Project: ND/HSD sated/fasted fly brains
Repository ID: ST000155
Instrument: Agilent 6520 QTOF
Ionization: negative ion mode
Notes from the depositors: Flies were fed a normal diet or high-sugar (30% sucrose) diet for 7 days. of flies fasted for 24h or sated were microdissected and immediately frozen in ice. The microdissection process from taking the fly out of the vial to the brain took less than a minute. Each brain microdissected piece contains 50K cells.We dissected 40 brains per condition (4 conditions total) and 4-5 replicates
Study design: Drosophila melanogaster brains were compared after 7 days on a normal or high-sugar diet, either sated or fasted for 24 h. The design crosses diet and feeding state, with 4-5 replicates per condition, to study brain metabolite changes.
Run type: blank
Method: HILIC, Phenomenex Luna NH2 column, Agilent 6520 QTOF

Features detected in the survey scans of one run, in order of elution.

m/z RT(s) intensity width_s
275.880 1148 5.9e2 38
115.004 1149 9.1e2 12
432.831 1149 6.6e2 14
392.942 1149 5.3e2 6
336.030 1150 8.4e2 18
176.931 1150 7.3e2 18
283.266 1150 6.9e2 18
560.896 1150 5.6e2 8
621.824 1150 5.1e2 17
413.876 1151 9.6e2 7
367.005 1151 9.4e2 9
386.935 1151 9.1e2 9
212.960 1151 8.3e2 7
478.838 1151 6.3e2 58
494.946 1151 6.0e2 12
464.914 1151 6.0e2 6
260.918 1152 1.2e3 50
265.042 1152 1.1e3 10
386.929 1152 1.0e3 7
354.957 1152 9.1e2 10
482.917 1152 9.0e2 12
588.945 1152 8.7e2 9
198.999 1152 8.7e2 9
501.838 1152 8.0e2 21
480.961 1152 7.9e2 7
432.933 1152 7.6e2 9
134.974 1152 7.4e2 21
59.016 1152 6.8e2 12
141.016 1152 6.4e2 28
115.074 1152 6.4e2 7
500.930 1152 5.7e2 10
570.931 1153 1.0e3 6
192.907 1153 9.1e2 12
522.963 1153 8.3e2 8
209.934 1153 6.3e2 27
276.930 1153 5.6e2 12
380.904 1154 1.1e3 19
510.961 1154 1.1e3 7
186.977 1154 9.9e2 9
1034.997 1154 8.6e2 13
287.910 1154 8.1e2 8
285.049 1154 7.1e2 8
430.972 1154 6.9e2 10
538.961 1154 6.7e2 11
522.955 1154 6.4e2 12
552.915 1154 6.2e2 8
640.778 1154 5.1e2 13
347.004 1155 1.1e3 7
314.907 1155 7.5e2 15
152.931 1155 6.6e2 17
270.882 1156 1.2e3 41
150.936 1156 1.1e3 17
192.903 1156 9.4e2 18
155.061 1156 7.4e2 65
98.954 1156 7.4e2 27
416.269 1156 7.1e2 34
356.992 1156 5.1e2 11
173.077 1157 1.1e3 39
330.979 1157 9.4e2 10
171.139 1157 8.2e2 38
354.854 1157 8.0e2 10
182.999 1157 7.9e2 8
488.960 1157 7.8e2 15
353.858 1157 7.4e2 25
380.968 1157 7.0e2 12
431.836 1157 6.4e2 8
435.082 1157 6.1e2 14
193.052 1157 6.1e2 23
502.838 1157 5.5e2 11
195.035 1157 5.1e2 21
166.026 1158 1.1e3 9
1034.990 1158 1.1e3 62
143.108 1158 8.7e2 17
253.023 1158 6.6e2 8
254.908 1160 1.1e3 15
486.848 1160 5.4e2 11
388.968 1161 8.5e2 13
427.878 1161 8.2e2 13
435.088 1161 5.4e2 12
428.875 1162 1.1e3 9
334.867 1162 7.8e2 9
358.881 1162 6.2e2 26
285.051 1162 5.3e2 10
238.985 1162 5.2e2 8
622.817 1163 5.5e2 21
289.948 1164 9.7e2 5
760.765 1164 5.2e2 18
186.977 1166 8.8e2 14
522.880 1166 8.4e2 10
270.935 1166 7.6e2 9
98.951 1166 6.8e2 6
416.270 1166 6.6e2 23
338.967 1166 6.5e2 11
364.886 1167 8.9e2 6
443.908 1167 7.8e2 9
340.930 1167 6.8e2 6
260.922 1168 8.4e2 17
399.867 1169 5.3e2 15
354.858 1170 9.4e2 15
612.789 1170 6.1e2 13
458.829 1171 1.0e3 22
255.235 1171 9.1e2 20
372.863 1171 7.8e2 15
416.870 1171 6.8e2 14
521.983 1171 6.3e2 28
208.071 1172 6.7e2 22
579.818 1173 9.4e2 22
270.884 1173 8.0e2 8
208.068 1173 6.7e2 15
330.904 1173 6.3e2 7
595.791 1173 5.8e2 11
259.924 1174 9.7e2 14
192.904 1174 8.5e2 11
612.782 1174 7.6e2 19
477.839 1174 7.4e2 16
196.907 1174 6.7e2 6
306.074 1174 6.0e2 13
413.875 1175 7.5e2 11
413.824 1175 7.4e2 13
444.898 1175 6.9e2 6
212.917 1175 5.9e2 14
596.803 1175 5.8e2 6
289.031 1175 5.2e2 5
283.265 1176 5.4e2 18
318.887 1177 7.1e2 11
416.958 1178 5.8e2 11
537.807 1178 5.4e2 10
579.985 1179 6.9e2 11
252.924 1179 5.7e2 10
380.904 1180 6.6e2 19
424.034 1180 5.9e2 8
134.974 1181 6.5e2 27
260.917 1181 5.6e2 18
1034.982 1182 6.6e2 7
494.943 1182 5.3e2 16
416.963 1183 5.1e2 7
248.971 1184 6.6e2 7
176.931 1184 6.4e2 19
255.231 1187 1.0e3 16
330.898 1188 6.9e2 8
254.957 1188 5.2e2 11
252.925 1189 7.0e2 10
376.938 1189 5.8e2 23
1086.022 1191 5.8e2 30
78.044 1193 1.1e3 20
352.853 1193 7.0e2 5
143.011 1194 8.6e2 19
521.980 1194 7.4e2 16
152.930 1194 5.6e2 13
122.134 1194 5.6e2 19
212.911 1195 5.7e2 19
254.909 1195 5.1e2 11
114.928 1196 8.2e2 21
364.986 1196 7.3e2 11
208.070 1196 6.3e2 8
257.925 1196 5.4e2 8
176.982 1196 5.2e2 26
360.965 1197 8.5e2 19
283.262 1197 6.4e2 43
115.077 1197 6.4e2 26
330.902 1197 5.4e2 11
171.139 1203 6.1e2 21
291.083 1204 1.1e3 21
794.005 1204 7.7e2 7
364.980 1204 7.1e2 27
1062.015 1204 6.3e2 32
390.867 1205 1.1e3 28
983.993 1205 1.0e3 28
150.937 1205 1.0e3 26
260.920 1205 8.9e2 14
881.028 1205 8.9e2 5
807.989 1205 8.4e2 7
254.908 1205 8.1e2 9
141.016 1205 6.7e2 14
350.854 1205 6.5e2 15
521.978 1206 1.2e3 9
330.900 1206 9.7e2 6
173.077 1206 8.9e2 65
138.936 1206 8.1e2 10
98.952 1206 7.4e2 19
155.061 1206 6.2e2 57
59.015 1206 6.0e2 27
176.978 1206 5.7e2 9
380.908 1206 5.4e2 7
521.983 1207 1.1e3 26
416.266 1207 6.9e2 7
198.954 1207 6.6e2 10
314.885 1207 5.8e2 7
248.973 1208 1.0e3 9
176.045 1208 8.6e2 48
152.930 1208 5.7e2 12
580.811 1208 5.4e2 7
306.076 1208 5.3e2 11
432.827 1209 6.1e2 27
233.923 1210 1.2e3 11
270.934 1210 8.0e2 7
354.850 1211 5.9e2 31
519.843 1211 5.5e2 7
285.044 1211 5.2e2 7
255.232 1212 9.8e2 32
416.960 1212 7.4e2 40
638.781 1212 5.6e2 15
520.841 1215 5.2e2 16
494.936 1216 7.0e2 15
134.971 1219 7.5e2 26
143.107 1219 6.9e2 48
500.836 1219 6.3e2 19
208.070 1219 6.2e2 10
186.987 1219 6.2e2 13
270.933 1219 5.7e2 8
59.015 1220 8.2e2 9
177.041 1220 6.9e2 8
176.048 1221 9.2e2 9
594.772 1221 7.2e2 20
167.026 1222 9.5e2 36
477.837 1222 7.2e2 14
416.871 1223 6.0e2 14
285.049 1223 5.9e2 17
196.906 1224 1.0e3 40
318.890 1224 8.5e2 13
428.839 1225 1.2e3 12
195.906 1225 1.0e3 11
552.822 1225 9.7e2 7
380.904 1225 6.8e2 21
176.896 1226 9.1e2 15
499.847 1226 5.1e2 6
430.835 1227 1.0e3 16
116.930 1227 8.6e2 18
176.929 1227 7.9e2 36
351.860 1227 6.8e2 9
212.913 1227 6.8e2 7
612.783 1227 6.3e2 24
490.802 1228 6.8e2 29
413.855 1228 5.7e2 9
137.022 1230 5.4e2 12
380.908 1232 8.1e2 17
208.067 1232 7.1e2 17
458.831 1233 7.1e2 20
399.863 1233 5.1e2 9
435.085 1234 6.2e2 15
416.265 1234 5.8e2 12
1062.016 1235 5.4e2 8
408.872 1235 5.3e2 14
214.913 1236 9.4e2 12
260.919 1236 7.2e2 30
413.872 1237 6.5e2 6
150.935 1237 5.5e2 5
252.924 1239 9.3e2 75
270.931 1239 7.1e2 13
440.027 1240 9.7e2 12
518.004 1240 8.9e2 13
384.033 1240 5.3e2 6
259.920 1241 1.0e3 18
595.980 1241 9.0e2 9
285.052 1241 5.8e2 18
364.885 1241 5.6e2 8
253.018 1241 5.5e2 22
254.957 1241 5.1e2 26
364.981 1242 6.7e2 37
212.911 1242 6.0e2 16
137.936 1243 8.2e2 51
171.138 1243 6.9e2 31
306.075 1243 5.5e2 20
194.903 1244 1.1e3 10
499.841 1244 6.0e2 16
494.939 1245 7.0e2 47
233.044 1245 6.1e2 16
442.874 1245 5.8e2 7
255.234 1246 1.0e3 31
490.803 1246 7.5e2 6
141.017 1246 6.4e2 33
339.896 1246 5.1e2 19
354.854 1247 8.1e2 29
596.793 1248 6.1e2 21
353.860 1248 6.0e2 8
174.062 1248 5.4e2 11
983.990 1249 8.8e2 7
477.838 1249 8.1e2 12
613.788 1249 5.7e2 34
165.136 1250 1.1e3 35
167.023 1250 9.0e2 46
807.991 1250 5.2e2 53
358.880 1251 7.2e2 55
554.819 1251 6.7e2 15
330.902 1251 6.5e2 10
176.046 1252 1.2e3 11
416.269 1252 5.8e2 18
958.964 1252 5.3e2 8
186.982 1253 8.4e2 8
596.807 1253 7.5e2 16
682.787 1253 5.3e2 30
212.915 1253 5.2e2 11
371.867 1255 9.2e2 40
173.075 1256 7.2e2 9
551.816 1256 5.1e2 8
477.841 1257 8.0e2 10
285.099 1257 5.8e2 21
364.973 1257 5.5e2 8
550.766 1259 6.1e2 29
399.859 1259 5.6e2 13
491.801 1259 5.5e2 40
115.076 1260 5.3e2 11
372.862 1261 1.1e3 54
260.921 1261 8.0e2 8
181.014 1261 7.0e2 7
537.803 1261 5.6e2 17
186.976 1262 8.7e2 10
520.852 1262 7.8e2 8
137.025 1262 6.3e2 13
455.835 1263 8.8e2 51
734.766 1263 5.8e2 43
364.980 1263 5.7e2 32
176.933 1264 8.5e2 16
291.090 1264 6.4e2 14
672.756 1264 5.9e2 19
353.859 1264 5.2e2 9
580.813 1265 9.0e2 43
311.902 1265 8.9e2 10
186.977 1266 9.7e2 20
138.939 1267 9.0e2 25
415.874 1267 8.9e2 38
173.078 1267 8.1e2 7
254.957 1267 6.4e2 11
209.932 1267 6.1e2 10
431.830 1267 5.1e2 16
314.896 1268 7.5e2 33
492.800 1268 6.6e2 11
416.962 1268 5.9e2 20
442.016 1268 5.9e2 33
143.106 1269 6.7e2 10
760.767 1269 6.6e2 30
330.903 1270 8.8e2 18
254.907 1270 8.6e2 24
339.895 1270 5.9e2 21
533.812 1271 1.2e3 27
415.876 1271 9.7e2 13
134.973 1272 6.9e2 32
672.751 1272 6.5e2 39
379.909 1272 5.4e2 19
285.047 1273 8.3e2 8
399.866 1273 6.0e2 14
477.839 1274 9.0e2 44
655.791 1274 6.5e2 35
501.836 1274 6.5e2 33
442.010 1275 7.0e2 12
196.906 1276 1.1e3 9
176.929 1276 8.9e2 39
287.913 1276 5.6e2 37
271.883 1277 5.1e2 9
364.889 1278 1.1e3 48
439.882 1279 9.4e2 7
595.785 1279 8.1e2 60
276.929 1279 7.6e2 15
208.067 1279 7.0e2 17
59.015 1279 6.9e2 21
354.856 1280 9.4e2 37
431.836 1280 5.1e2 13
537.802 1281 6.8e2 10
658.794 1281 6.2e2 27
416.954 1281 5.7e2 16
137.937 1282 8.0e2 31
700.797 1282 6.8e2 31
708.772 1282 5.5e2 49
478.842 1283 5.9e2 32
275.881 1283 5.7e2 34
490.801 1284 1.2e3 53
455.831 1284 8.8e2 13
176.933 1284 6.6e2 7
177.038 1284 6.4e2 7
637.787 1284 6.2e2 26
554.817 1284 6.0e2 72
413.874 1285 1.0e3 22
270.929 1285 8.4e2 21
456.963 1285 6.4e2 8
312.974 1286 1.1e3 9
458.829 1286 1.1e3 67
596.802 1286 8.3e2 18
612.786 1287 1.2e3 94
316.972 1287 9.5e2 6
297.001 1287 7.9e2 8
314.900 1287 6.9e2 14
550.769 1287 6.8e2 38
150.939 1287 6.5e2 19
259.921 1288 1.2e3 42
413.823 1288 9.9e2 7
494.935 1288 5.7e2 9
432.831 1289 8.4e2 65
968.001 1290 1.2e3 52
138.936 1290 8.6e2 4
553.818 1290 8.0e2 90
1062.018 1290 7.6e2 7
499.844 1290 7.2e2 28
807.988 1290 7.1e2 5
560.804 1290 6.9e2 54
516.799 1290 6.7e2 12
1031.982 1290 6.2e2 14
881.026 1290 5.8e2 15
997.010 1290 5.1e2 11
254.906 1291 9.9e2 18
435.082 1291 5.1e2 13
